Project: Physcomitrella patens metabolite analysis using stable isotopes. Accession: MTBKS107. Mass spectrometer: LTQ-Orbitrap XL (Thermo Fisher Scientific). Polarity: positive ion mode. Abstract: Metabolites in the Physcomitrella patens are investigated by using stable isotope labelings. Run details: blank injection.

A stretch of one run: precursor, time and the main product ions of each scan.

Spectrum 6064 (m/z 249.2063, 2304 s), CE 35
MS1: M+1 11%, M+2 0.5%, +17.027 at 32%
MZ	Intensity
95.1271	3
101.0560	7
114.9362	34
117.0238	14
136.9762	4
167.1618	2
173.0504	100
175.1692	6
189.1301	4
191.1215	5
203.1770	2
205.0547	2
208.1710	2
231.0722	16

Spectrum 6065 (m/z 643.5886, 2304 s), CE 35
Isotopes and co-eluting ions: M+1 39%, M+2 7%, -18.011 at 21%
MZ	Intensity
354.8760	19
459.4879	20
489.7969	34
515.1415	17
531.5330	28
542.0595	33
545.4808	29
580.0903	19
585.6131	16
597.9101	17
602.0142	54
606.8245	17
625.3071	38
626.0306	100

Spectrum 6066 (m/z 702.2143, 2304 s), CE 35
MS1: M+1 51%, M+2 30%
MZ	Intensity
223.1606	10
267.0649	23
281.1000	28
341.1249	28
355.0991	37
371.0611	41
414.8039	10
429.0726	100
444.9527	93
589.4195	33
666.4545	52
667.1323	12
683.0841	17
683.7701	13

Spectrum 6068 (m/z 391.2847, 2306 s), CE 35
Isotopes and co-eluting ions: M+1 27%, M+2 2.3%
MZ	Intensity
149.0333	100
167.0644	23
195.1456	1
258.8853	1
279.0867	28
341.2266	11
342.3070	3
359.0452	3
369.3593	2
370.1331	2
371.1369	1

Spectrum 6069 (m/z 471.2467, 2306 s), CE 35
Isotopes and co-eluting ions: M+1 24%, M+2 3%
MZ	Intensity
177.0170	9
195.0093	3
217.9321	58
220.1014	2
233.9570	2
243.0653	1
384.1299	6
415.2002	2
425.2496	2
430.0211	100
445.0410	2
445.9005	2
446.9180	12
447.8098	11

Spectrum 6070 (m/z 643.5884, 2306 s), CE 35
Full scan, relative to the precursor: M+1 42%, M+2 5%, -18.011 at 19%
MZ	Intensity
257.2221	15
277.2848	16
381.0482	14
494.2922	11
528.3757	17
531.5489	60
545.5786	11
569.0165	20
587.9573	18
602.1482	33
607.7300	15
608.8710	15
611.2508	16
625.3456	100

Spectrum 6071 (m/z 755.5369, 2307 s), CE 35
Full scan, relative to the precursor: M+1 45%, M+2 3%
MZ	Intensity
243.2307	10
465.5260	9
499.9116	9
502.3318	13
556.0732	9
654.7180	13
695.9293	33
701.3553	10
714.0513	100
730.3627	12
731.7261	49
736.8355	13
737.5359	32
746.2822	10

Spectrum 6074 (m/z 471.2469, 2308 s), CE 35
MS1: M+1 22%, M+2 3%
MZ	Intensity
176.9716	12
194.9970	3
216.0104	4
217.9705	82
247.8200	3
384.0492	7
415.3125	2
424.9374	3
427.9902	5
429.9328	100
430.9861	6
445.7207	3
446.4310	2
447.4664	22

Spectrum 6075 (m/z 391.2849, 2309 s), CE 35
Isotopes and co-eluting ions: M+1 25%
MZ	Intensity
149.0167	100
167.0645	25
195.1124	1
259.2691	2
259.9687	3
278.8905	31
341.2159	7
342.3141	3
359.0882	1
369.8015	2
373.1054	1

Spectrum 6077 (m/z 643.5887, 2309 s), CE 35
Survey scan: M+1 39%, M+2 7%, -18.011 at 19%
MZ	Intensity
371.3141	23
374.0454	22
485.1856	20
530.4224	34
531.4510	32
555.4799	27
581.4186	18
582.4877	27
583.2814	27
590.0460	32
618.8968	20
624.6738	74
625.4033	100
627.7786	19

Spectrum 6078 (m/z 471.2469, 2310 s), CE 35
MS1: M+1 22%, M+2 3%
MZ	Intensity
176.9994	13
217.9810	47
218.9669	25
229.2878	3
243.1534	5
285.2014	4
385.1419	5
425.6559	8
429.4619	7
430.3131	65
431.1585	100
446.1339	4
447.1624	13
447.8781	12

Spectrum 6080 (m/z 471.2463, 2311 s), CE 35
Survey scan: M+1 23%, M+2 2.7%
MZ	Intensity
177.0245	14
195.0111	4
215.9737	4
217.9864	89
219.9786	2
233.9124	3
384.0695	8
428.0385	8
429.3741	15
429.9967	100
431.0251	6
445.1607	3
446.3161	7
447.5291	23

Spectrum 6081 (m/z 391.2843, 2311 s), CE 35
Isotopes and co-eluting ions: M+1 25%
MZ	Intensity
149.0735	100
167.0895	23
195.2167	2
278.8801	30
341.2958	7
342.3216	4
359.0118	1
369.6956	2

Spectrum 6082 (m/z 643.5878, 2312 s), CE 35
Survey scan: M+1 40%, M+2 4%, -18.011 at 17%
MZ	Intensity
372.1404	87
429.2797	19
431.4783	40
473.1831	40
508.3392	26
525.5563	63
531.3846	100
538.9828	25
545.3046	52
582.6221	32
597.2128	21
613.1862	27
625.3347	88
625.9446	50

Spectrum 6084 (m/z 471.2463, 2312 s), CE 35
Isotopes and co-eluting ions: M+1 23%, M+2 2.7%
MZ	Intensity
176.9958	11
177.9812	3
195.0122	3
217.9286	47
219.0085	22
229.0768	3
243.0398	4
262.2600	4
385.1880	5
425.1212	4
430.0013	52
431.0249	100
447.4391	15
448.3954	19

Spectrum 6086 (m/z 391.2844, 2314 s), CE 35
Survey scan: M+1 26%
MZ	Intensity
137.1638	1
149.1521	100
167.0866	24
260.0952	9
260.8554	4
278.2790	4
278.9457	29
341.2325	11
342.2185	2
355.1811	1
359.1381	2
369.8977	4
370.8798	1
372.4521	2

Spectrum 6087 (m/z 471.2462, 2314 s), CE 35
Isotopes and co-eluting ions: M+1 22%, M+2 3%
MZ	Intensity
176.9731	12
195.0151	3
217.9902	66
220.0633	3
233.8172	3
261.2485	2
384.2778	5
415.3008	3
424.7552	3
429.4992	19
430.1222	100
445.8966	4
446.9991	11
447.7872	15

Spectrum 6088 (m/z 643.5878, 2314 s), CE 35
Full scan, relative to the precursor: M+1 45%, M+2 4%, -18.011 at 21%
MZ	Intensity
221.9126	33
281.1367	38
325.0620	23
349.2013	32
356.0410	27
383.6663	19
527.2544	38
531.3852	89
563.4593	34
576.1801	31
600.5833	30
608.5085	31
625.0499	63
625.9073	100

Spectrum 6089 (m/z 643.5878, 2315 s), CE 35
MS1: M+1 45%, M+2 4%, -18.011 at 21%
MZ	Intensity
370.8500	87
405.9290	69
417.3192	76
518.1624	74
532.1038	100
585.7197	85
600.8453	51
612.9341	79
620.9066	82
626.0558	81
626.9609	69
629.0704	45
630.5234	99
635.1346	80

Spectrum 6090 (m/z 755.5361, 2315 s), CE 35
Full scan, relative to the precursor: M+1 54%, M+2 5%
MZ	Intensity
237.0531	17
540.2520	13
597.5341	13
652.1470	18
657.2410	23
665.4854	16
673.1323	22
695.7542	33
708.4210	17
713.9393	100
731.3029	38
732.2991	15
736.9189	58
745.0077	15

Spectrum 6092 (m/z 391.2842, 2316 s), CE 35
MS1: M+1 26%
MZ	Intensity
149.0846	100
167.0730	20
195.2378	2
258.9698	1
278.9640	27
341.2336	12
342.2781	3
355.3229	1
359.3566	2
369.7916	4
371.0018	2
372.2777	1
373.2410	2

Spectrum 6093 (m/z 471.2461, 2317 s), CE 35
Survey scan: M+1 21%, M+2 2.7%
MZ	Intensity
177.1190	9
194.9998	3
217.9570	60
219.9818	3
234.0368	3
242.9892	2
248.1087	2
384.1372	5
415.2323	3
425.0501	2
429.9221	100
445.8242	2
447.0553	14
447.8016	9

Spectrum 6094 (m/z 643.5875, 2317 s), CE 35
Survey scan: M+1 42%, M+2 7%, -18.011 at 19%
MZ	Intensity
285.2214	51
355.0445	41
395.4172	34
427.7086	31
446.0245	33
500.1945	32
523.3315	62
531.3334	100
595.7741	32
598.8231	37
612.6035	37
620.1494	75
624.7969	52
625.5330	33

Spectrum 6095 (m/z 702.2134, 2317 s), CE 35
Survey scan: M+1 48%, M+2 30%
MZ	Intensity
207.1045	9
267.0591	26
281.0686	20
341.0874	43
355.1913	40
358.6715	8
370.8781	37
428.9918	100
444.3137	8
444.9916	94
518.9768	11
589.5540	33
666.0671	29
666.8272	36

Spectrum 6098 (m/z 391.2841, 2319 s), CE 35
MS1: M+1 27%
MZ	Intensity
149.0785	100
166.9952	23
195.1991	2
260.2622	14
278.3361	6
279.0102	30
341.2151	12
342.2916	4
355.0838	1
359.3142	3
369.2449	1
370.1646	1
372.6837	2

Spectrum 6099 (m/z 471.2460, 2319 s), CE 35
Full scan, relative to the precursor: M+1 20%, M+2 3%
MZ	Intensity
177.0448	10
195.0090	2
217.9296	56
219.9464	2
233.9539	3
248.0958	1
261.9067	2
384.1988	6
415.3224	2
424.8151	3
429.9897	100
444.9209	2
445.9491	3
447.4335	17

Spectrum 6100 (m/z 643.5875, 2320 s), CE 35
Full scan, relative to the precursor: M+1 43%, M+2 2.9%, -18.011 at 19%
MZ	Intensity
224.1369	16
309.1408	22
349.6813	21
372.3024	18
383.2773	12
518.1365	18
531.4567	64
545.3054	56
598.9370	17
602.8120	18
623.2344	14
625.4951	100
626.4230	37
634.4932	23

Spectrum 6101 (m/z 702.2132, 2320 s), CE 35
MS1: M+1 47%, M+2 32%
MZ	Intensity
267.0196	38
281.1857	16
296.8892	15
340.9255	22
354.9864	28
370.9860	62
428.9966	100
444.8416	88
518.6091	13
589.2222	29
666.2720	53
666.9360	42
683.2353	19
684.3575	17

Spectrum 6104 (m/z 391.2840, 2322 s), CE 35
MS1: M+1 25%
MZ	Intensity
137.0474	1
149.0724	100
167.0184	22
195.2117	1
259.1410	1
259.9607	6
278.8456	32
341.1668	10
342.2964	3
359.1306	2
370.4250	2
373.3111	1

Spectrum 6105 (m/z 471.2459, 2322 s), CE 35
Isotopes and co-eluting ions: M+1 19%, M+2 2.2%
MZ	Intensity
176.9915	11
195.0168	2
217.9323	50
219.9525	3
234.1309	2
247.8682	2
262.0096	1
275.1750	1
384.0889	6
415.3286	2
429.9495	100
444.7068	1
446.0463	3
446.7323	3

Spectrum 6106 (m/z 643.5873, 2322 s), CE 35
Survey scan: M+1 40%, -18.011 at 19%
MZ	Intensity
323.1358	23
354.9062	15
362.1899	14
440.2433	15
444.9495	25
446.2404	18
490.2335	15
517.5207	22
531.2502	23
583.3937	18
597.1063	20
598.9980	23
610.5906	16
625.4675	100

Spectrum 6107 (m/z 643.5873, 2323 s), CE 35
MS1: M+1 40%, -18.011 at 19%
MZ	Intensity
356.1280	20
362.2053	19
370.8685	17
372.8120	23
499.1324	19
546.0097	16
558.4944	43
580.8696	26
595.0302	23
598.3612	20
614.1846	18
621.6551	32
626.3855	100
627.3897	37

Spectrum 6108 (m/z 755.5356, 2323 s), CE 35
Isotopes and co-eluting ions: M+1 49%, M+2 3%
MZ	Intensity
439.4186	20
461.1940	14
500.3592	14
554.9660	21
655.8047	17
657.6815	12
684.1614	16
696.0038	65
706.4315	11
709.1397	32
713.8585	100
714.5341	15
736.8328	16
737.5548	13

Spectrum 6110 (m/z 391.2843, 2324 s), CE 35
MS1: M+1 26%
MZ	Intensity
137.1570	1
149.0866	100
167.0536	23
278.8764	37
341.2050	9
342.3329	2
359.1577	2
369.8676	4
370.8579	1
372.0952	1
373.1024	1

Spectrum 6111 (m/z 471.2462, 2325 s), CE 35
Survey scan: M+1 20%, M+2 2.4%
MZ	Intensity
177.0663	11
195.0280	2
217.9634	58
220.0424	2
233.9919	2
247.9579	2
383.6830	2
384.2931	5
415.1071	2
424.9085	2
429.9726	100
446.0684	3
446.8416	4
447.6628	17

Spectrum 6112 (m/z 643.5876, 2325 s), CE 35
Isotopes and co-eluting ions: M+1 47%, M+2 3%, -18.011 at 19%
MZ	Intensity
356.1203	30
411.2567	33
510.9653	20
526.4473	20
527.3942	19
531.3065	67
545.1951	20
583.6216	28
597.1124	30
598.7900	23
611.3833	23
616.4798	28
620.8257	28
625.3745	100

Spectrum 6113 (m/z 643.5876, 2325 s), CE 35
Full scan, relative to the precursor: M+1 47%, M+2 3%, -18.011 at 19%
MZ	Intensity
372.7005	65
392.0959	37
417.4669	28
447.0477	58
540.3738	25
563.6268	33
578.7204	37
581.4547	70
590.7737	26
594.5443	28
602.7255	46
607.9468	68
621.6958	55
626.2402	100

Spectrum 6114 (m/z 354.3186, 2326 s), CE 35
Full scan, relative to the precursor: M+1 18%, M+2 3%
MZ	Intensity
111.1416	1
129.1460	3
267.1703	1
295.1699	7
313.1674	100
331.1026	40
336.2639	2

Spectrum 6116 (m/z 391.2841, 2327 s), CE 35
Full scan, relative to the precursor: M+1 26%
MZ	Intensity
137.1325	1
149.0818	100
167.0184	19
259.7338	5
278.8764	34
341.2421	9
342.2920	2
358.9944	3
369.8241	3
370.9024	1
373.0320	1

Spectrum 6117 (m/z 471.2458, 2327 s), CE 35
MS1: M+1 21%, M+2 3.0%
MZ	Intensity
176.9684	11
194.9689	2
217.9861	55
219.9674	3
229.0689	2
233.9770	2
243.0628	1
261.7632	2
384.1346	5
415.4497	3
424.7071	1
429.9128	100
446.3747	5
447.4416	20

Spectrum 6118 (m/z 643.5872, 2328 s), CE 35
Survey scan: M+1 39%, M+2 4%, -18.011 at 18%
MZ	Intensity
277.3302	81
356.0312	44
372.0679	45
409.3661	33
445.9319	65
531.5124	100
545.3738	71
580.0707	51
581.3173	34
594.5046	33
602.2874	60
606.2126	33
607.2269	45
625.0579	46

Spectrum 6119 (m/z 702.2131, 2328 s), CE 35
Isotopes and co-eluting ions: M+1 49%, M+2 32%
MZ	Intensity
264.9838	8
267.1397	10
281.2070	11
341.0764	32
355.1320	11
370.9529	22
429.0820	100
444.9289	39
589.5047	20
645.3860	8
666.2203	29
666.8747	13
683.0339	14
683.8051	17

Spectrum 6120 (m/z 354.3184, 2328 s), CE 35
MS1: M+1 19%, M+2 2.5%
MZ	Intensity
111.1469	1
267.1828	1
295.1504	10
313.1517	100
330.9406	48
336.2598	3

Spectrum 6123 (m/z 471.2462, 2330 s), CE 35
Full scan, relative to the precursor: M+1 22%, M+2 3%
MZ	Intensity
176.9887	11
194.9537	2
217.9372	57
220.0938	3
233.8726	3
247.7291	3
261.7347	2
384.0562	4
415.2281	2
425.0954	2
429.9835	100
446.7159	8
447.6560	16
455.9793	2

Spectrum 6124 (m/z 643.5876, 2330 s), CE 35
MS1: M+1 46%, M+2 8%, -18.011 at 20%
MZ	Intensity
241.2790	33
436.0533	28
446.0492	32
488.0997	39
491.2217	40
494.4379	72
531.4644	72
563.3339	53
570.8656	43
584.9440	31
601.7680	46
625.1274	100
625.7582	52
626.4559	29

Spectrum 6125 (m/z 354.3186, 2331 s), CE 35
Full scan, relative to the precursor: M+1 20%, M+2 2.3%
MZ	Intensity
129.1064	2
267.1826	2
295.2142	7
313.1331	100
331.2089	34
336.2107	2

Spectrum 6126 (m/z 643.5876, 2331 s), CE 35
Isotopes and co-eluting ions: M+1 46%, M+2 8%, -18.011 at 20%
MZ	Intensity
372.8680	35
412.4730	32
442.1624	29
472.9071	42
499.7211	44
506.4424	39
528.6174	40
581.2075	32
598.0823	46
603.0643	33
607.8891	37
621.4418	100
627.4954	46
634.5639	43

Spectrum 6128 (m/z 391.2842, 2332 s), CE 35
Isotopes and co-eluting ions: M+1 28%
MZ	Intensity
137.1760	1
149.0891	100
167.0203	21
278.3103	5
278.9966	28
341.2056	7
342.1496	2
359.1178	2
370.4184	2

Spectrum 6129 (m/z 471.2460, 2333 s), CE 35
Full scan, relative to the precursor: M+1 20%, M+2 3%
MZ	Intensity
177.0285	14
195.0262	3
217.9628	64
219.9985	3
234.0532	2
247.7289	3
275.7616	2
384.0454	5
415.3292	2
424.8516	2
429.4077	12
430.1076	100
446.5398	5
447.5321	20

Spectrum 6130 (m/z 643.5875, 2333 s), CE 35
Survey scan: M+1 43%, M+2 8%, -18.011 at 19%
MZ	Intensity
272.3203	38
359.2429	38
480.4087	38
487.0793	76
513.4675	45
531.2886	62
544.4963	65
565.5485	38
599.8486	99
612.1839	71
613.0480	42
619.5330	41
622.3857	93
634.7170	100

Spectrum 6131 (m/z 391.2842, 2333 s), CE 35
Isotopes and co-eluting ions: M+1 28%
MZ	Intensity
149.0869	100
150.0933	29
167.1383	24
168.1017	7
195.1627	6
260.1897	10
261.0710	9
278.9175	21
279.9563	14
342.2579	4
343.2137	5
351.2726	5
370.8312	3
374.2160	3

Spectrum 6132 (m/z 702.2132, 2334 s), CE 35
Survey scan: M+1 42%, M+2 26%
MZ	Intensity
221.2440	9
223.0601	13
267.1734	26
281.0914	11
296.9626	10
341.0242	37
355.0628	32
371.0284	44
429.0503	100
444.9944	82
589.7045	19
666.4456	70
683.2745	24
684.1778	18

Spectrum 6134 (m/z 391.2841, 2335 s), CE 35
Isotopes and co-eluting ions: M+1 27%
MZ	Intensity
137.0965	1
149.0473	100
167.1118	20
259.2402	3
278.2719	4
278.8863	29
341.2459	9
342.2593	2
359.1637	2
370.3830	2

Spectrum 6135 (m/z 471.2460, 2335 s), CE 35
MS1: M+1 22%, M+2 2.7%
MZ	Intensity
176.9980	11
195.0155	3
217.9741	61
219.9123	3
233.9875	2
247.9522	2
261.8060	3
384.2392	6
415.3401	2
424.8016	3
429.9300	100
445.8468	2
446.6511	6
447.5356	18

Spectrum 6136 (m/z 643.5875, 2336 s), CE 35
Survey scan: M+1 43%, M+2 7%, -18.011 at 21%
MZ	Intensity
192.0931	13
221.0123	20
356.0837	26
378.9202	15
413.3613	21
450.1048	18
531.3863	100
597.1208	16
600.0011	14
601.9161	17
606.7300	28
622.8549	57
624.9320	14
626.0217	26

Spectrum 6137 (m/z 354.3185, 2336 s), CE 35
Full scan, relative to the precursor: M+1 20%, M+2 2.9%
MZ	Intensity
129.1073	2
267.0794	2
295.2327	9
313.1973	100
330.3315	6
331.0421	44
336.1035	2

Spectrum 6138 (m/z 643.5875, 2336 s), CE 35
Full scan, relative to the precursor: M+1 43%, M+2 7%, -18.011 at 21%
MZ	Intensity
222.9304	22
282.1211	22
321.3709	22
337.2126	25
452.9880	23
457.2877	32
480.8116	26
533.1511	24
547.2026	63
549.4651	30
563.3233	27
612.5576	52
626.3466	100
627.4117	24

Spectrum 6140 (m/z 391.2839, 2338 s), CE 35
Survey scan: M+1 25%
MZ	Intensity
149.0844	100
167.0289	22
278.8746	34
341.2367	9
342.3746	2
359.1251	2
369.7386	2
373.0712	1

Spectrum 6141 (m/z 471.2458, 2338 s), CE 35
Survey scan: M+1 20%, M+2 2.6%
MZ	Intensity
177.0200	11
194.9867	3
217.9587	59
220.0593	2
233.8950	2
247.9792	2
261.7425	2
384.2199	7
415.2258	2
424.7798	2
429.9766	100
445.3381	2
446.7264	8
456.0202	1

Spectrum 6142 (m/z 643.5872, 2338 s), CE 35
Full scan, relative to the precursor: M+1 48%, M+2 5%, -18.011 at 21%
MZ	Intensity
424.2963	19
446.1318	15
530.4097	20
531.4308	21
539.0762	24
549.5231	19
579.7747	27
598.2454	14
602.0396	38
607.0202	27
624.8522	100
625.6850	72
628.9126	14
634.1398	43

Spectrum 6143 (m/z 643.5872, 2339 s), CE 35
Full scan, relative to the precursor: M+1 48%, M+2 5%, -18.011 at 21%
MZ	Intensity
355.1410	43
391.4290	71
411.3055	46
472.2326	46
512.8179	47
530.3505	41
543.5132	68
556.0269	53
592.3038	50
603.1923	78
608.3187	100
623.1328	59
625.9308	78
629.3364	38

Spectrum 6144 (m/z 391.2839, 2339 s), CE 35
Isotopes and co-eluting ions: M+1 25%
MZ	Intensity
149.0856	100
150.0695	23
167.0312	23
168.0513	3
195.2199	6
260.2392	10
260.9168	2
278.9122	26
279.9189	14
342.4204	4
343.2202	5
351.2196	4
357.0113	2
371.0522	5

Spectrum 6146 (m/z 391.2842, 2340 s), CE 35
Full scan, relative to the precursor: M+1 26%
MZ	Intensity
149.0367	100
167.0877	23
195.0901	1
278.3145	5
279.0911	31
341.2448	9
342.3283	2
359.2215	2
369.7743	2
373.3028	1

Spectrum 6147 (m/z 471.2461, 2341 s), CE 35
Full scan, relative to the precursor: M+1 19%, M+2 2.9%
MZ	Intensity
176.9695	10
195.0467	2
217.9460	55
220.0881	2
233.9420	3
247.9311	2
261.9104	2
275.6998	2
384.1088	7
411.8793	1
415.2091	2
429.9374	100
445.4032	1
446.7982	9

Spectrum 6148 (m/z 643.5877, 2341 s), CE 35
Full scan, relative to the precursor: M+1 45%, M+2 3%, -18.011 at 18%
MZ	Intensity
310.3597	66
327.3622	31
413.0126	50
421.4630	29
429.8408	70
450.4504	31
511.4654	30
545.3492	40
597.7134	49
608.1691	46
610.9004	32
622.5832	41
623.8178	67
625.5284	100

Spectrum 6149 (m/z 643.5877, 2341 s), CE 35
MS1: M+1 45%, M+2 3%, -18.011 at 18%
MZ	Intensity
304.1455	54
355.3238	97
453.4135	69
471.1772	56
530.4208	44
532.5620	100
533.5289	75
598.9222	65
603.2343	58
606.6674	43
608.6992	49
613.1660	94
620.8476	43
626.5546	49

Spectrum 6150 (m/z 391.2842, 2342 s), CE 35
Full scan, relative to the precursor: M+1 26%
MZ	Intensity
149.0575	100
150.1462	24
166.9742	27
168.0846	10
195.1223	3
259.2732	3
278.2219	3
278.9189	24
279.9274	16
342.2213	3
343.2022	5
351.3530	5
371.0318	3
374.3477	2

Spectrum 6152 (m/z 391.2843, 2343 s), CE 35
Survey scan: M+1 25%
MZ	Intensity
137.1272	1
149.0753	100
167.0889	22
260.2934	14
278.8438	33
341.2132	7
342.3117	2
359.0927	2
370.3574	2

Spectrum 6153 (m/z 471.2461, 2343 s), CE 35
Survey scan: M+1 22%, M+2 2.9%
MZ	Intensity
176.9974	10
194.9831	3
217.9483	54
220.0991	2
233.9423	3
247.9945	2
261.8578	3
384.2307	5
415.2583	2
429.9692	100
445.7504	2
446.7729	7
447.7147	14
455.8343	1

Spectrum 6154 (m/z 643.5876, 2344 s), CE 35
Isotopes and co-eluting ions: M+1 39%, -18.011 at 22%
MZ	Intensity
284.3271	65
324.9702	80
381.2622	75
446.1182	62
486.1244	51
508.3805	54
531.1606	100
539.9532	88
543.4140	90
602.0558	81
607.6066	83
615.0449	72
625.3414	88
627.3647	53

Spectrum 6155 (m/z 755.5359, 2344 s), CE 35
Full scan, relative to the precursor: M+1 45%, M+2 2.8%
MZ	Intensity
444.2796	13
455.3042	5
481.5613	9
522.5407	5
571.7835	9
649.5024	10
695.8840	21
706.8370	8
709.1191	8
713.8144	100
714.6273	5
732.0328	6
736.4014	16
737.4180	17

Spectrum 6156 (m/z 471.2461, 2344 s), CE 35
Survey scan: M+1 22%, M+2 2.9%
MZ	Intensity
177.0111	8
217.9656	45
218.9733	24
229.1382	5
243.1219	5
385.1042	5
425.1197	5
430.1503	43
431.0053	100
446.5139	5
447.1545	5
447.7902	7
448.4713	20
454.3492	5

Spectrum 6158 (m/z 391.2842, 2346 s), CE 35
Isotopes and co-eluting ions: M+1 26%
MZ	Intensity
149.0515	100
167.0486	23
195.0889	1
260.2996	14
278.9826	27
341.3060	10
342.2553	2
359.2133	1
370.4206	2

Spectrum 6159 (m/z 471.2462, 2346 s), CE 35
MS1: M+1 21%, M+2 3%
MZ	Intensity
176.9814	11
194.9596	2
217.9632	62
220.0294	3
228.9509	3
233.9747	2
275.8327	1
384.0694	6
415.2080	3
425.0704	2
429.9699	100
445.9613	3
447.0607	14
447.8064	9

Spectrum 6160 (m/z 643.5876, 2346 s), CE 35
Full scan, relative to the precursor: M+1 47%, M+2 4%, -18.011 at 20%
MZ	Intensity
354.9905	39
457.1920	29
495.4575	26
523.6592	30
531.4953	100
545.4432	50
549.6680	28
583.5069	46
597.0936	59
598.0424	24
620.2975	82
625.1332	40
626.2003	30
634.7944	53

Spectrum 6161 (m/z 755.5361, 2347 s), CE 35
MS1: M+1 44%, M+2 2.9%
MZ	Intensity
349.2887	8
495.2595	8
499.9706	7
582.0266	7
625.1635	7
694.3803	7
695.9500	22
697.9606	7
700.3428	11
708.3484	6
713.8846	100
730.1776	12
731.7165	16
736.9166	26

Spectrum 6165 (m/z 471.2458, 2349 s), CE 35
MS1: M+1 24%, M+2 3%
MZ	Intensity
176.9740	12
194.9656	2
217.9665	64
220.0631	3
233.9669	2
258.0781	2
384.1140	7
415.2841	3
429.3776	13
430.0070	100
445.7464	3
446.5044	5
447.2542	12
447.9394	7

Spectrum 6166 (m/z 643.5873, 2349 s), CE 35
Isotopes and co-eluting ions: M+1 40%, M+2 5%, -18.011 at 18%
MZ	Intensity
303.2191	17
371.0319	19
445.0858	18
471.0509	17
481.4551	17
529.2270	31
529.8668	45
531.4152	100
544.6213	26
561.4314	19
608.1509	20
625.4677	60
626.4830	38
628.5770	24

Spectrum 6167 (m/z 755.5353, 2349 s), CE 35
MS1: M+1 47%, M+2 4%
MZ	Intensity
443.2142	5
467.5691	8
512.0729	6
643.5713	12
668.4758	6
677.5845	5
690.9075	6
694.7321	7
695.8149	25
714.1507	100
723.2602	4
731.2756	13
732.2879	4
737.3618	20

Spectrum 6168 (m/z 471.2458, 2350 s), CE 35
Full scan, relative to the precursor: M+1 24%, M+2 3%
MZ	Intensity
176.9861	9
177.9773	3
218.0022	36
219.0174	20
299.2559	3
385.1266	4
416.0635	3
429.3293	2
430.2184	42
431.0546	100
447.1037	6
447.7320	7
448.4845	22
449.1644	3

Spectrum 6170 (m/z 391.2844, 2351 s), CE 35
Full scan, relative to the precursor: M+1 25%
MZ	Intensity
137.0449	2
149.0855	100
167.0938	24
259.1589	2
260.1171	8
260.7814	5
278.2952	4
278.9317	29
341.2548	9
342.2225	1
359.0437	3

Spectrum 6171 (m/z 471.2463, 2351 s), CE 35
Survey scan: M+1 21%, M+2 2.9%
MZ	Intensity
177.0206	10
194.9736	3
217.9783	62
220.0440	2
233.9430	2
243.0079	2
384.0732	5
415.2104	3
424.9394	4
429.4633	13
430.0759	100
445.2560	2
447.1728	20
447.9682	5

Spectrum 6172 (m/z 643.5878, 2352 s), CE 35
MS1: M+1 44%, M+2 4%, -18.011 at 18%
MZ	Intensity
355.4069	31
372.1239	39
473.3942	27
504.9918	40
530.5429	50
531.4679	100
558.3399	32
585.1488	51
606.9127	26
609.0148	38
624.8574	33
625.5468	75
626.6176	64
627.4665	29

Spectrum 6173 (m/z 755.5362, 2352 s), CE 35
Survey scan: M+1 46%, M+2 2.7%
MZ	Intensity
424.3998	11
469.1761	11
476.8629	8
588.3683	7
605.4536	14
653.5219	9
674.8336	40
680.9581	8
695.8613	36
713.7791	100
731.7776	15
737.0646	32
738.2928	7
739.4245	7

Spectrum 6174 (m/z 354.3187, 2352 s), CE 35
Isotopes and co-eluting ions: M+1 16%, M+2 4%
MZ	Intensity
129.1626	2
267.0594	2
295.1118	9
313.1263	100
331.0270	55
336.0067	3
338.1637	1

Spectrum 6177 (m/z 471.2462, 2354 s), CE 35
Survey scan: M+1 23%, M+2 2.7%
MZ	Intensity
177.0079	10
195.0110	3
217.9791	63
219.9168	3
229.0281	1
233.9503	2
243.1442	2
247.7665	3
384.1020	7
415.4176	2
424.8403	3
429.9871	100
446.0844	3
447.4349	24

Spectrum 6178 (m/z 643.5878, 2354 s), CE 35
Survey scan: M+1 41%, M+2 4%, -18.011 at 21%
MZ	Intensity
208.9905	40
243.1427	33
356.1382	47
361.4101	64
366.7370	24
371.3452	53
425.3804	24
500.4239	25
531.4284	67
593.8856	27
601.7820	35
606.7233	22
625.0972	100
626.7499	31

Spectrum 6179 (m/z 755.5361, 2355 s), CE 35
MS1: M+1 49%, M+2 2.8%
MZ	Intensity
399.1896	9
410.4472	9
443.7623	22
455.4250	7
481.2969	12
499.2399	9
527.3916	8
554.2336	10
642.6862	10
696.1730	45
699.3793	15
713.9081	100
716.4095	8
737.0236	29

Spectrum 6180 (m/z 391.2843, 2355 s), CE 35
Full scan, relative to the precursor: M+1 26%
MZ	Intensity
149.0740	100
150.1878	26
167.1285	21
168.1492	6
195.2174	3
259.7383	4
260.7367	10
278.2727	4
278.9679	23
280.0021	12
342.2339	5
343.2939	3
351.2388	3
370.8567	4

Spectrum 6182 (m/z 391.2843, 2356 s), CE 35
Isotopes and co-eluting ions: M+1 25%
MZ	Intensity
137.1405	1
149.0636	100
167.0533	23
278.2683	4
279.0651	30
341.2966	8
342.3950	1
359.1711	2
369.7162	3

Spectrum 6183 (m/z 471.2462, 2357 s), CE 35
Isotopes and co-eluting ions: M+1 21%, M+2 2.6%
MZ	Intensity
177.0178	9
194.9912	2
217.9649	56
219.9735	2
233.9750	2
243.1569	2
247.2656	1
248.0053	2
384.1198	5
415.3212	2
429.9270	100
447.0267	16
447.8421	6
455.8785	2
